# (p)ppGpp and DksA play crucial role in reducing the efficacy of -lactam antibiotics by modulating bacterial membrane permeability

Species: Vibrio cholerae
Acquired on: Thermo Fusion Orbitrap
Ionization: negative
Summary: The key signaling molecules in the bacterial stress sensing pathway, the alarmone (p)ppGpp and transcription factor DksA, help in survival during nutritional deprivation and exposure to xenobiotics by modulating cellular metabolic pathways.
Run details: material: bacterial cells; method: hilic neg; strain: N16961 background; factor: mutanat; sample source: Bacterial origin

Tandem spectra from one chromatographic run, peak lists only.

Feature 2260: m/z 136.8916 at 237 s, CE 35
mz 61.9879 abund 0.213
mz 93.0342 abund 0.335
mz 99.9254 abund 0.420
mz 117.0495 abund 0.072
mz 127.0708 abund 0.058
mz 136.8913 abund 1.000

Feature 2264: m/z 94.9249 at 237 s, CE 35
mz 51.3470 abund 0.998
mz 53.2389 abund 0.854
mz 74.8867 abund 0.827
mz 75.5735 abund 1.000
mz 76.7253 abund 0.985
mz 89.8471 abund 0.944

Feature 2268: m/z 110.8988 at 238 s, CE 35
mz 51.8340 abund 0.849
mz 52.6496 abund 0.879
mz 57.1264 abund 0.705
mz 59.0461 abund 0.723
mz 63.7744 abund 1.000
mz 75.4906 abund 0.873
mz 79.9496 abund 0.917
mz 86.2529 abund 0.961
mz 105.2249 abund 0.879

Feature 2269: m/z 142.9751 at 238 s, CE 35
mz 59.0135 abund 1.000

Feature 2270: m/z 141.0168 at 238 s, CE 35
mz 59.0135 abund 1.000

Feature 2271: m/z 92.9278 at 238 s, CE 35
mz 57.1811 abund 0.444
mz 64.0062 abund 0.542
mz 65.0141 abund 1.000
mz 65.9981 abund 0.418

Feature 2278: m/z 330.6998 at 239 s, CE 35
mz 61.9880 abund 0.349
mz 108.9016 abund 1.000
mz 173.1953 abund 0.044
mz 221.1536 abund 0.062
mz 222.1581 abund 0.034
mz 236.1055 abund 0.055
mz 260.8668 abund 0.037
mz 326.1607 abund 0.036

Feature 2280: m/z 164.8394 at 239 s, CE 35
mz 60.7283 abund 0.282
mz 68.9670 abund 0.279
mz 74.6517 abund 0.235
mz 91.3085 abund 0.252
mz 121.0287 abund 0.617
mz 123.6617 abund 0.287
mz 140.3224 abund 0.298
mz 149.3145 abund 0.284
mz 164.8370 abund 1.000

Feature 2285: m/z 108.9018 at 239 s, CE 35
mz 55.2429 abund 0.716
mz 57.2327 abund 0.747
mz 68.1277 abund 0.701
mz 87.9275 abund 0.666
mz 108.9014 abund 1.000

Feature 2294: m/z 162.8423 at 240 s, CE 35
mz 50.9441 abund 0.105
mz 61.9878 abund 0.443
mz 118.9922 abund 0.096
mz 119.0497 abund 0.114
mz 138.0902 abund 0.097
mz 158.0277 abund 0.102
mz 159.9355 abund 0.097
mz 162.8385 abund 1.000

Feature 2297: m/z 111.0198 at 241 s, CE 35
mz 52.9943 abund 0.517
mz 63.8951 abund 0.448
mz 74.0908 abund 0.579
mz 111.0194 abund 1.000

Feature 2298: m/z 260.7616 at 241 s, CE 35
mz 68.9191 abund 0.076
mz 92.9274 abund 0.079
mz 108.9016 abund 0.480
mz 110.8986 abund 1.000
mz 112.8958 abund 0.232
mz 149.9707 abund 0.078
mz 149.9778 abund 0.094
mz 149.9911 abund 0.106
mz 166.9643 abund 0.076
mz 203.9859 abund 0.089

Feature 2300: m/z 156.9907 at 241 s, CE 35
mz 59.0135 abund 1.000

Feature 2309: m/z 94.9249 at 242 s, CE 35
mz 53.5108 abund 1.000
mz 58.3385 abund 0.836
mz 62.7594 abund 0.905
mz 67.0297 abund 0.969
mz 74.3806 abund 0.812
mz 83.1766 abund 0.883

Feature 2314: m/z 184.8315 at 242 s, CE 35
mz 60.0078 abund 0.181
mz 61.9878 abund 0.428
mz 108.9015 abund 0.724
mz 110.8986 abund 1.000

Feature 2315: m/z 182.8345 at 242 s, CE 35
mz 61.9880 abund 0.551
mz 108.9015 abund 1.000
mz 134.9350 abund 0.084
mz 140.8570 abund 0.079
mz 149.8506 abund 0.094
mz 149.9752 abund 0.111
mz 149.9817 abund 0.104
mz 150.0030 abund 0.100
mz 150.0094 abund 0.096

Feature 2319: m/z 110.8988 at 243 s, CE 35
mz 68.3534 abund 0.860
mz 68.8384 abund 0.998
mz 84.1654 abund 1.000
mz 107.6345 abund 0.977

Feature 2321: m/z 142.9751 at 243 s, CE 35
mz 59.0135 abund 1.000

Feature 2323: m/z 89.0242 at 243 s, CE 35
mz 50.9374 abund 0.127
mz 59.0133 abund 0.199
mz 89.0241 abund 1.000

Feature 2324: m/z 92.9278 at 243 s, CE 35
mz 59.0133 abund 0.593
mz 65.0140 abund 1.000
mz 82.8661 abund 0.363
mz 92.9276 abund 0.600

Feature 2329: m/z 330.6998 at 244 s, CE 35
mz 61.9880 abund 0.164
mz 108.9015 abund 1.000
mz 163.0677 abund 0.033
mz 172.0953 abund 0.037
mz 209.1639 abund 0.037
mz 221.1543 abund 0.059
mz 236.1051 abund 0.042
mz 293.1751 abund 0.039

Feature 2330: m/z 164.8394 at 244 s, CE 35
mz 50.9961 abund 0.223
mz 57.0729 abund 0.212
mz 57.9230 abund 0.209
mz 90.9014 abund 0.215
mz 90.9868 abund 0.239
mz 94.9317 abund 0.235
mz 120.0199 abund 0.227
mz 121.0287 abund 0.429
mz 157.9775 abund 0.221
mz 164.8376 abund 1.000

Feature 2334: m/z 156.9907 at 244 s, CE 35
mz 59.0135 abund 1.000

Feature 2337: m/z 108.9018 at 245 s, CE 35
mz 93.9567 abund 1.000

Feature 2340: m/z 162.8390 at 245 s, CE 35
mz 50.9037 abund 0.133
mz 61.9879 abund 0.514
mz 95.0941 abund 0.141
mz 96.0749 abund 0.127
mz 143.9853 abund 0.142
mz 162.8383 abund 1.000

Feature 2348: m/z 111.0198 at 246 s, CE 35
mz 73.9615 abund 0.467
mz 80.1744 abund 0.490
mz 81.7988 abund 0.416
mz 111.0196 abund 1.000

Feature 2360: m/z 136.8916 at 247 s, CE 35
mz 61.9879 abund 0.318
mz 93.0342 abund 0.532
mz 93.0452 abund 0.198
mz 99.9252 abund 0.440
mz 136.8914 abund 1.000

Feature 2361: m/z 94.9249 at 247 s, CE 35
mz 52.9156 abund 1.000
mz 64.0478 abund 0.782
mz 81.9933 abund 0.856

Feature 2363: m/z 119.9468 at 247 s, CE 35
mz 59.0135 abund 1.000
mz 60.0168 abund 0.070

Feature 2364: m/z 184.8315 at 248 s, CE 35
mz 53.0407 abund 0.113
mz 61.9880 abund 0.260
mz 108.9015 abund 0.500
mz 110.8986 abund 1.000
